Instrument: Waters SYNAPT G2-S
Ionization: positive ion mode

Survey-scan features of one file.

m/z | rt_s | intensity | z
468.255 | 260 | 5.5e3 | 2
415.229 | 260 | 5.4e3 | -
217.123 | 260 | 5.2e3 | -
291.121 | 260 | 5.1e3 | -
301.162 | 260 | 4.7e3 | -
486.234 | 260 | 4.6e3 | -
487.234 | 260 | 4.1e3 | 2
223.132 | 260 | 3.7e3 | -
287.055 | 260 | 3.4e3 | -
457.264 | 260 | 2.7e3 | -
476.240 | 260 | 2.2e3 | -
489.273 | 260 | 1.8e3 | -
279.120 | 260 | 1.7e3 | -
161.133 | 260 | 1.1e3 | -
263.127 | 264 | 1.2e4 | -
247.132 | 264 | 1.1e4 | -
295.188 | 264 | 9.5e3 | -
159.117 | 264 | 8.0e3 | -
118.066 | 264 | 7.0e3 | -
211.169 | 264 | 6.4e3 | -
369.152 | 264 | 5.4e3 | -
245.117 | 264 | 4.3e3 | -
289.142 | 264 | 3.1e3 | -
219.100 | 264 | 3.0e3 | -
331.173 | 264 | 2.3e3 | -
279.093 | 264 | 2.2e3 | -
475.243 | 264 | 1.6e3 | -
357.152 | 264 | 1.4e3 | -
165.091 | 269 | 1.1e4 | -
297.167 | 269 | 8.7e3 | -
219.137 | 269 | 8.6e3 | -
509.199 | 269 | 4.7e3 | 1
265.105 | 269 | 4.7e3 | -
373.183 | 269 | 4.6e3 | -
221.115 | 269 | 3.6e3 | -
247.094 | 269 | 3.5e3 | -
384.235 | 269 | 1.2e3 | -
453.173 | 269 | 1.1e3 | -
309.165 | 272 | 1.2e4 | -
323.183 | 272 | 1.1e4 | -
267.120 | 272 | 1.1e4 | -
459.219 | 272 | 9.3e3 | -
191.143 | 272 | 5.5e3 | -
385.147 | 272 | 5.3e3 | -
345.188 | 272 | 5.1e3 | -
173.133 | 272 | 4.4e3 | -
826.461 | 272 | 3.1e3 | -
486.737 | 272 | 2.1e3 | -
443.247 | 272 | 1.3e3 | -
809.435 | 272 | 1.2e3 | -
469.204 | 272 | 8.6e2 | -
238.144 | 276 | 1.0e4 | -
419.169 | 276 | 8.2e3 | -
411.163 | 276 | 7.0e3 | -
488.269 | 276 | 6.9e3 | -
845.397 | 276 | 6.7e3 | 1
387.198 | 276 | 5.4e3 | -
288.121 | 276 | 4.7e3 | -
203.106 | 276 | 3.3e3 | -
416.212 | 276 | 2.6e3 | -
435.191 | 276 | 2.6e3 | -
296.154 | 276 | 2.0e3 | -
215.108 | 276 | 1.7e3 | -
521.256 | 276 | 1.6e3 | -
445.186 | 276 | 1.4e3 | -
367.208 | 276 | 1.3e3 | -
840.441 | 276 | 1.1e3 | -
434.193 | 281 | 6.9e3 | 2
362.199 | 281 | 6.6e3 | -
611.288 | 281 | 6.4e3 | -
195.138 | 281 | 5.8e3 | -
144.081 | 281 | 3.5e3 | -
371.203 | 281 | 2.9e3 | -
799.170 | 281 | 1.6e3 | -
317.137 | 281 | 1.5e3 | -
269.174 | 281 | 8.9e2 | -
127.039 | 281 | 8.4e2 | -
323.058 | 284 | 1.2e4 | 1
361.005 | 284 | 1.1e4 | -
371.168 | 284 | 7.9e3 | -
258.170 | 284 | 6.0e3 | -
722.379 | 284 | 4.7e3 | -
508.262 | 284 | 3.7e3 | 2
508.512 | 284 | 3.5e3 | -
375.162 | 284 | 2.8e3 | -
375.970 | 284 | 2.2e3 | -
376.977 | 284 | 1.8e3 | -
706.354 | 284 | 1.5e3 | -
171.150 | 284 | 8.3e2 | -
391.225 | 289 | 6.8e3 | -
249.110 | 289 | 5.9e3 | -
123.045 | 289 | 4.7e3 | -
339.053 | 289 | 3.7e3 | -
250.146 | 289 | 3.4e3 | -
147.081 | 289 | 3.3e3 | -
383.016 | 289 | 2.6e3 | -
416.996 | 289 | 2.1e3 | -
235.169 | 289 | 1.2e3 | -
502.763 | 289 | 1.1e3 | -
411.196 | 293 | 1.2e4 | -
